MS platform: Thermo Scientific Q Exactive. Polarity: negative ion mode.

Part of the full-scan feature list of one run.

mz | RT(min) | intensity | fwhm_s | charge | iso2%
115.040 | 1.33 | 8.4e5 | 79 | - | -
172.991 | 1.97 | 4.9e5 | 9 | 1 | 5
315.137 | 2.01 | 6.0e5 | 8 | 1 | -
126.905 | 2.06 | 1.2e6 | 16 | - | -
246.008 | 2.24 | 6.2e5 | 6 | 1 | 4
311.296 | 2.30 | 4.8e5 | 6 | 1 | -
303.233 | 2.31 | 9.9e5 | 5 | 1 | -
283.264 | 2.32 | 5.0e7 | 5 | 1 | 2
248.023 | 2.32 | 5.1e6 | 7 | 1 | 4
281.249 | 2.32 | 2.6e6 | 5 | 1 | -
388.156 | 2.32 | 5.0e5 | 8 | 1 | -
279.233 | 2.34 | 1.1e6 | 5 | 1 | -
255.233 | 2.35 | 5.0e7 | 6 | 1 | 1
695.312 | 2.40 | 1.6e6 | 7 | 1 | 7
627.521 | 2.40 | 1.2e6 | 8 | 1 | 8
227.202 | 2.40 | 1.2e6 | 5 | 1 | -
299.202 | 2.40 | 7.6e5 | 5 | 1 | -
269.212 | 2.48 | 4.6e5 | 5 | 1 | -
205.160 | 2.49 | 3.4e6 | 6 | 1 | 1
129.056 | 2.50 | 1.6e6 | 9 | 1 | -
417.044 | 2.50 | 4.8e5 | 4 | - | -
313.079 | 2.51 | 1.3e6 | 4 | 1 | 12
110.976 | 2.51 | 1.0e6 | 4 | - | -
165.041 | 2.51 | 9.1e5 | 8 | - | -
106.041 | 2.51 | 7.7e5 | 2 | - | -
283.080 | 2.51 | 6.7e5 | 6 | 3 | -
443.247 | 2.51 | 6.4e5 | 7 | 1 | -
311.296 | 2.51 | 6.0e5 | 8 | 1 | -
438.243 | 2.51 | 4.6e5 | 8 | - | -
445.353 | 2.52 | 3.7e6 | 6 | 1 | 4
143.108 | 2.52 | 8.5e5 | 3 | - | -
417.589 | 2.52 | 7.4e5 | 3 | - | -
367.213 | 2.52 | 5.8e5 | 6 | 1 | -
417.052 | 2.53 | 2.3e6 | 3 | - | -
301.166 | 2.53 | 6.0e5 | 6 | - | -
374.245 | 2.54 | 1.6e7 | 6 | 1 | 2
434.266 | 2.54 | 1.2e7 | 7 | 1 | -
403.306 | 2.54 | 6.1e6 | 10 | 1 | 4
437.240 | 2.54 | 1.9e6 | 7 | - | -
110.976 | 2.54 | 1.0e6 | 9 | - | -
723.595 | 2.54 | 6.2e5 | 6 | - | -
361.187 | 2.54 | 6.1e5 | 5 | - | -
417.322 | 2.55 | 3.6e8 | 8 | 1 | 3
417.595 | 2.55 | 2.9e6 | 4 | 1 | -
298.943 | 2.55 | 9.0e5 | 2 | - | -
454.171 | 2.55 | 6.6e5 | 6 | 1 | 108
401.291 | 2.55 | 5.2e5 | 9 | - | -
223.028 | 2.56 | 1.5e6 | 3 | 1 | -
390.540 | 2.56 | 9.7e5 | 6 | - | -
283.264 | 2.57 | 4.5e7 | 9 | 1 | 2
80.917 | 2.57 | 1.8e7 | 8 | - | -
78.919 | 2.57 | 1.4e7 | 8 | - | -
393.277 | 2.57 | 9.4e6 | 7 | 1 | 28
389.043 | 2.57 | 4.1e6 | 4 | 1 | -
420.296 | 2.57 | 4.0e6 | 8 | 1 | -
437.227 | 2.57 | 3.9e6 | 7 | 1 | 97
239.060 | 2.57 | 2.2e6 | 7 | 1 | 11
695.563 | 2.57 | 1.7e6 | 6 | 1 | 21
410.222 | 2.57 | 5.9e5 | 7 | 1 | 35
163.896 | 2.57 | 4.7e5 | 4 | - | -
417.048 | 2.58 | 2.6e6 | 3 | 1 | -
392.265 | 2.58 | 1.9e6 | 8 | - | -
409.196 | 2.58 | 1.9e6 | 8 | 1 | 101
329.270 | 2.58 | 1.7e6 | 8 | - | -
357.301 | 2.58 | 1.6e6 | 10 | 1 | -
112.052 | 2.58 | 1.0e6 | 8 | - | -
165.894 | 2.58 | 4.9e5 | 5 | - | -
389.047 | 2.59 | 4.9e6 | 3 | 1 | 2
687.578 | 2.59 | 5.0e5 | 7 | 1 | -
389.291 | 2.60 | 6.0e8 | 8 | 1 | 3
255.233 | 2.60 | 5.4e7 | 9 | 1 | 1
365.246 | 2.60 | 5.6e6 | 8 | 1 | 36
667.532 | 2.60 | 2.1e6 | 4 | 1 | 7
146.966 | 2.60 | 1.6e6 | 7 | - | -
223.028 | 2.60 | 1.2e6 | 4 | - | -
89.024 | 2.60 | 1.1e6 | 4 | - | -
659.547 | 2.60 | 5.3e5 | 6 | 1 | -
214.108 | 2.60 | 5.0e5 | 6 | - | -
417.596 | 2.61 | 2.0e6 | 6 | - | -
265.148 | 2.61 | 5.2e5 | 14 | - | -
429.194 | 2.61 | 4.7e5 | 8 | - | -
361.260 | 2.62 | 1.1e7 | 7 | 1 | 2
375.275 | 2.62 | 6.1e6 | 10 | 1 | 3
389.537 | 2.62 | 4.4e6 | 4 | 1 | 3
431.301 | 2.62 | 1.7e6 | 7 | - | -
143.108 | 2.63 | 7.5e5 | 4 | - | -
227.202 | 2.63 | 7.3e5 | 8 | 1 | -
297.243 | 2.63 | 5.0e5 | 7 | - | -
473.218 | 2.65 | 3.1e6 | 6 | 1 | 5
158.061 | 2.66 | 3.0e6 | 8 | 1 | -
433.317 | 2.66 | 7.6e5 | 6 | 1 | -
202.051 | 2.66 | 6.3e5 | 5 | 1 | -
119.017 | 2.67 | 1.4e6 | 22 | 1 | -
89.024 | 2.67 | 1.2e6 | 76 | - | -
155.002 | 2.69 | 1.5e6 | 79 | 1 | 5
143.108 | 2.69 | 1.3e6 | 58 | - | -
417.592 | 2.69 | 5.4e5 | 4 | - | -
115.921 | 2.69 | 5.2e5 | 14 | - | -
417.047 | 2.70 | 4.6e5 | 3 | - | -
135.045 | 2.71 | 1.0e6 | 11 | 1 | -
126.905 | 2.71 | 8.6e5 | 17 | - | -
174.056 | 2.72 | 6.3e5 | 5 | 1 | -
169.098 | 2.72 | 5.6e5 | 5 | 1 | -
165.041 | 2.72 | 4.9e5 | 5 | - | -
190.051 | 2.73 | 5.3e5 | 6 | 1 | -
106.041 | 2.74 | 6.1e5 | 2 | - | -
144.045 | 2.76 | 5.5e6 | 6 | 1 | -
463.328 | 2.78 | 8.0e5 | 5 | 1 | -
146.025 | 2.81 | 7.6e5 | 7 | 1 | -
345.088 | 2.92 | 1.1e6 | 9 | 1 | 4
365.246 | 2.92 | 5.4e5 | 5 | 1 | 34
134.895 | 2.97 | 3.6e6 | 10 | - | -
92.928 | 2.97 | 2.4e6 | 9 | - | -
94.925 | 2.97 | 1.6e6 | 10 | - | -
136.892 | 2.97 | 1.1e6 | 10 | - | -
159.056 | 2.97 | 1.1e6 | 5 | 1 | -
96.970 | 2.97 | 8.2e5 | 17 | - | -
208.935 | 3.00 | 2.0e6 | 18 | - | -
73.029 | 3.00 | 7.4e5 | 79 | 1 | -
210.932 | 3.01 | 7.8e5 | 18 | - | -
141.017 | 3.05 | 2.3e6 | 26 | - | -
99.006 | 3.07 | 4.8e5 | 23 | - | -
85.999 | 3.18 | 2.1e6 | 50 | - | -
158.124 | 3.24 | 5.4e5 | 4 | - | -
157.997 | 3.26 | 6.2e5 | 6 | - | -
158.126 | 3.27 | 4.8e5 | 4 | - | -
76.970 | 3.28 | 5.3e5 | 57 | - | -
83.025 | 3.29 | 5.0e5 | 68 | - | -
158.125 | 3.37 | 9.6e5 | 9 | 1 | -
158.061 | 3.43 | 7.6e7 | 25 | 1 | 1
144.045 | 3.43 | 1.3e7 | 23 | 1 | -
155.062 | 3.43 | 1.5e6 | 22 | - | -
130.066 | 3.45 | 2.8e6 | 25 | 1 | -
129.056 | 3.46 | 2.4e6 | 24 | 1 | -
158.125 | 3.46 | 8.9e5 | 3 | 1 | -
106.041 | 3.46 | 5.3e5 | 6 | - | -
126.905 | 3.49 | 6.0e5 | 65 | - | -
283.264 | 3.50 | 8.9e6 | 17 | 1 | 1
281.249 | 3.51 | 1.5e6 | 22 | 1 | -
157.998 | 3.52 | 8.0e5 | 3 | - | -
95.025 | 3.53 | 4.6e5 | 41 | 1 | -
158.125 | 3.56 | 6.3e5 | 2 | - | -
157.998 | 3.58 | 5.8e5 | 10 | - | -
255.233 | 3.59 | 1.5e7 | 20 | - | -
253.217 | 3.59 | 1.1e6 | 36 | - | -
256.236 | 3.65 | 2.6e6 | 20 | 1 | -
213.052 | 3.72 | 1.3e6 | 29 | - | -
293.176 | 3.74 | 4.7e5 | 19 | - | -
241.217 | 3.81 | 1.0e6 | 28 | 1 | -
112.052 | 3.84 | 9.3e5 | 118 | - | -
146.966 | 3.90 | 6.0e5 | 18 | - | -
227.202 | 3.92 | 1.9e6 | 20 | 1 | -
135.045 | 3.96 | 8.8e5 | 20 | 1 | -
159.056 | 3.97 | 8.0e5 | 9 | 1 | -
167.061 | 3.97 | 5.7e5 | 7 | 1 | -
199.170 | 3.99 | 2.4e6 | 10 | 1 | -
311.169 | 3.99 | 1.4e6 | 16 | 1 | 4
325.184 | 3.99 | 1.2e6 | 15 | 1 | 4
160.040 | 3.99 | 1.0e6 | 14 | 1 | -
339.200 | 3.99 | 7.6e5 | 14 | 1 | 4
265.148 | 3.99 | 6.5e5 | 15 | 1 | 5
297.153 | 3.99 | 6.5e5 | 16 | 1 | -
298.943 | 3.99 | 5.7e5 | 9 | - | -
297.244 | 4.00 | 4.6e5 | 9 | 1 | -
87.009 | 4.02 | 5.0e5 | 12 | - | -
345.088 | 4.04 | 1.4e6 | 9 | 1 | 4
171.139 | 4.04 | 1.0e6 | 8 | 1 | -
163.076 | 4.04 | 7.1e5 | 6 | 1 | -
171.056 | 4.04 | 7.1e5 | 20 | 1 | -
269.212 | 4.04 | 6.9e5 | 7 | 1 | -
146.025 | 4.04 | 4.9e5 | 19 | - | -
217.062 | 4.04 | 4.8e5 | 5 | - | -
190.051 | 4.07 | 2.2e6 | 6 | 1 | 14
174.056 | 4.07 | 2.1e6 | 6 | 1 | -
157.123 | 4.07 | 1.7e6 | 7 | - | -
172.040 | 4.07 | 1.4e6 | 6 | 1 | -
218.046 | 4.07 | 1.0e6 | 6 | - | -
169.098 | 4.07 | 8.7e5 | 6 | - | -
142.087 | 4.07 | 5.9e5 | 6 | - | -
146.061 | 4.07 | 4.6e5 | 6 | - | -
241.073 | 4.09 | 4.4e6 | 7 | 1 | -
152.035 | 4.09 | 1.7e6 | 7 | 1 | -
182.046 | 4.09 | 1.6e6 | 7 | 1 | 5
87.973 | 4.09 | 9.1e5 | 7 | - | -
145.041 | 4.09 | 7.8e5 | 7 | 1 | -
164.035 | 4.09 | 7.4e5 | 6 | - | -
265.075 | 4.09 | 7.0e5 | 9 | 1 | -
89.970 | 4.09 | 6.5e5 | 7 | - | -
214.072 | 4.09 | 5.6e5 | 4 | - | -
95.025 | 4.11 | 5.6e6 | 6 | 1 | -
101.061 | 4.11 | 6.3e5 | 165 | - | -
94.981 | 4.21 | 1.9e6 | 28 | - | -
155.002 | 4.21 | 1.1e6 | 59 | - | -
141.017 | 4.21 | 6.8e5 | 54 | - | -
119.017 | 4.21 | 5.5e5 | 47 | - | -
134.895 | 4.24 | 1.0e6 | 21 | - | -
121.041 | 4.29 | 1.8e6 | 7 | 1 | -
96.970 | 4.31 | 5.9e5 | 53 | - | -
406.167 | 4.38 | 1.0e7 | 10 | 1 | 3
106.041 | 4.46 | 6.2e5 | 22 | - | -
